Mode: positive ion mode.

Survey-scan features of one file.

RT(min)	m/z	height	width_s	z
8.79	145.938	2.2e1	12	-
8.79	113.023	8.4e0	6	-
8.79	165.985	8.1e0	4	-
8.80	102.502	2.0e0	4	-
8.81	169.984	1.6e1	4	-
8.81	242.886	5.1e0	4	-
8.82	130.014	8.1e0	6	-
8.83	101.072	7.1e0	2	-
8.83	157.088	2.0e0	5	-
8.84	140.991	8.1e0	4	-
8.84	184.983	2.0e1	8	-
8.84	171.988	1.1e1	5	-
8.84	114.977	9.1e0	7	-
8.84	176.972	4.5e0	4	-
8.85	129.957	5.1e0	8	-
8.85	100.005	3.0e0	4	-
8.86	199.986	7.1e0	6	-
8.86	124.951	4.1e0	3	-
8.89	171.995	1.4e1	7	-
8.90	241.889	2.6e1	5	-
8.90	153.981	7.5e0	4	-
8.90	101.071	5.1e0	3	-
8.90	125.960	4.1e0	5	-
8.91	126.965	6.1e0	4	-
8.92	112.965	1.9e1	3	-
8.93	112.517	1.0e1	3	-
8.93	187.960	7.1e0	4	-
8.94	117.971	8.1e0	3	-
8.95	111.982	2.8e1	3	-
8.95	102.093	5.2e0	4	-
8.95	154.999	1.7e1	4	-
8.95	169.977	1.4e1	2	-
8.95	101.511	5.1e0	4	-
8.95	274.874	4.1e0	4	-
8.96	139.992	1.7e1	5	-
8.96	119.056	5.1e0	4	-
8.96	149.019	5.1e0	2	-
8.97	143.967	1.4e1	3	-
8.97	147.929	3.0e0	3	-
8.97	112.387	2.0e0	4	-
8.98	130.010	8.3e0	4	-
8.98	110.522	4.4e0	5	-
8.99	404.214	3.0e1	3	-
8.99	121.066	2.6e1	3	-
8.99	391.799	5.1e0	4	-
8.99	795.370	3.0e0	4	-
9.00	419.227	2.9e1	7	-
9.00	267.132	2.4e1	4	-
9.00	187.969	3.0e0	4	-
9.00	460.268	2.0e0	4	-
9.01	258.889	1.4e1	3	-
9.01	169.981	1.4e1	5	-
9.01	112.968	1.2e1	4	-
9.01	325.043	4.1e0	5	-
9.01	487.098	1.5e1	5	-
9.01	113.017	9.1e0	5	-
9.01	187.969	3.0e0	4	-
9.02	254.913	3.6e0	4	-
9.03	369.175	1.5e1	6	-
9.03	144.993	7.7e0	6	-
9.04	184.983	1.6e1	7	-
9.05	222.048	8.1e0	3	-
9.05	117.962	8.1e0	5	-
9.05	117.933	6.1e0	5	-
9.06	258.894	1.6e1	3	-
9.06	165.986	1.0e1	5	-
9.06	127.967	5.1e0	3	-
9.06	181.992	3.0e0	3	-
9.06	235.022	2.6e0	3	-
9.07	102.029	9.1e0	4	-
9.07	303.882	8.1e0	4	-
9.08	102.129	6.1e0	3	-
9.09	128.030	4.1e0	5	-
9.10	143.960	1.5e1	5	-
9.10	282.915	4.1e0	4	-
9.10	109.522	3.0e0	7	-
9.11	121.067	2.6e1	10	-
9.11	288.289	9.1e0	4	-
9.11	149.029	6.1e0	2	-
9.12	487.097	1.0e1	2	-
9.12	113.012	8.1e0	4	-
9.12	177.059	3.0e0	5	-
9.12	471.246	3.0e0	5	-
9.13	267.123	1.6e1	7	-
9.13	156.980	1.4e1	4	-
9.14	419.236	2.6e1	4	-
9.14	288.294	6.1e0	4	-
9.14	408.813	4.1e0	6	-
9.15	201.011	9.2e0	5	-
9.15	223.997	5.1e0	5	-
9.15	425.741	4.1e0	5	-
9.15	109.522	3.0e0	7	-
9.16	122.068	2.5e0	6	-
9.17	467.221	9.1e0	4	-
9.17	389.493	2.0e0	4	-
9.17	111.522	2.0e1	30	-
9.18	121.063	2.2e1	5	-
9.18	102.012	8.5e0	3	-
9.18	102.093	6.1e0	6	-
9.19	486.094	1.4e1	4	-
9.19	430.221	4.1e0	5	-
9.20	270.882	5.1e0	5	-
9.21	139.988	2.1e1	4	-
9.21	165.993	9.1e0	4	-
9.21	101.505	2.5e0	7	-
9.23	122.967	4.1e0	6	-
9.24	281.108	7.1e0	4	-
9.25	241.885	2.0e1	7	-
9.25	426.175	2.0e0	4	-
9.27	109.019	3.0e0	6	-
9.28	101.074	8.1e0	12	-
9.28	202.951	3.0e0	2	-
9.28	171.150	2.0e0	4	-
9.29	158.001	1.6e1	5	-
9.29	153.984	1.1e1	7	-
9.30	111.981	2.4e1	4	-
9.30	159.966	1.3e1	6	-
9.32	144.978	6.1e0	4	-
9.32	149.967	5.1e0	3	-
9.33	182.984	2.0e1	5	-
9.33	156.989	1.1e1	4	-
9.33	185.990	4.1e0	4	-
9.34	139.992	2.8e1	12	-
9.35	115.970	2.2e1	7	-
9.35	111.519	1.8e1	4	-
9.35	204.969	5.1e0	7	-
9.35	147.971	4.1e0	4	-
9.38	427.116	2.0e0	4	-
9.40	178.988	3.0e0	4	-
9.42	159.969	1.5e1	5	-
9.42	117.961	1.1e1	5	-
9.42	101.504	4.1e0	3	-
9.42	237.949	3.0e0	3	-
9.44	182.987	1.8e1	4	-
9.44	171.999	1.1e1	7	-
9.44	143.040	2.0e0	6	-
9.45	145.941	1.9e1	5	-
9.45	275.888	7.1e0	3	-
9.45	149.023	4.1e0	4	-
9.45	109.028	3.0e0	3	-
9.45	111.983	2.0e1	5	-
9.46	100.510	2.7e1	36	-
9.46	241.886	2.4e1	6	-
9.47	130.010	1.3e1	4	-
9.47	102.129	4.1e0	5	-
9.48	169.980	1.4e1	5	-
9.48	114.974	1.3e1	5	-
9.49	102.042	4.1e0	4	-
9.50	156.968	1.9e1	4	-
9.51	145.931	1.8e1	6	-
9.52	111.519	1.8e1	7	-
9.52	246.874	5.1e0	5	-
9.53	100.011	9.1e0	13	-
9.54	112.519	8.7e0	7	-
9.54	102.091	6.1e0	4	-
9.54	171.151	6.1e0	6	-
9.54	275.201	4.1e0	8	-
9.55	140.996	1.5e1	9	-
9.55	109.522	4.1e0	3	-
9.55	101.961	2.0e0	5	-
9.56	183.982	4.1e0	4	-
9.57	184.981	2.0e1	3	-
9.57	117.965	9.1e0	7	-
9.57	125.967	3.0e0	3	-
9.58	115.965	2.3e1	5	-
9.58	111.983	2.1e1	3	-
9.58	148.963	2.0e0	3	-
9.59	101.017	4.1e0	7	-
9.60	101.075	6.1e0	8	-
9.61	159.967	1.8e1	8	-
9.61	114.971	9.3e0	5	-
9.61	204.967	3.0e0	4	-
9.62	143.958	1.1e1	3	-
9.63	113.014	1.2e1	5	-
9.63	117.930	4.2e0	5	-
9.64	112.957	1.5e1	4	-
9.64	112.516	1.2e1	10	-
9.64	100.009	9.1e0	3	-
9.64	245.877	8.1e0	4	-
9.64	114.069	3.0e0	4	-
9.65	111.984	2.5e1	8	-
9.65	101.509	6.1e0	4	-
9.67	165.990	1.0e1	8	-
9.67	169.978	2.1e1	7	-
9.67	117.964	1.4e1	3	-
9.68	241.888	2.9e1	5	-
9.68	176.974	7.1e0	8	-
9.70	112.963	1.5e1	9	-
9.70	153.982	1.2e1	13	-
9.70	114.968	9.9e0	6	-
9.70	242.883	8.1e0	6	-
9.70	127.978	3.0e0	4	-
9.71	145.936	1.5e1	5	-
9.71	140.994	1.4e1	9	-
9.72	143.952	1.1e1	5	-
9.72	143.042	4.5e0	4	-
9.73	159.969	1.5e1	6	-
9.73	113.022	8.1e0	3	-
9.73	117.957	7.1e0	3	-
9.73	306.892	3.9e0	4	-
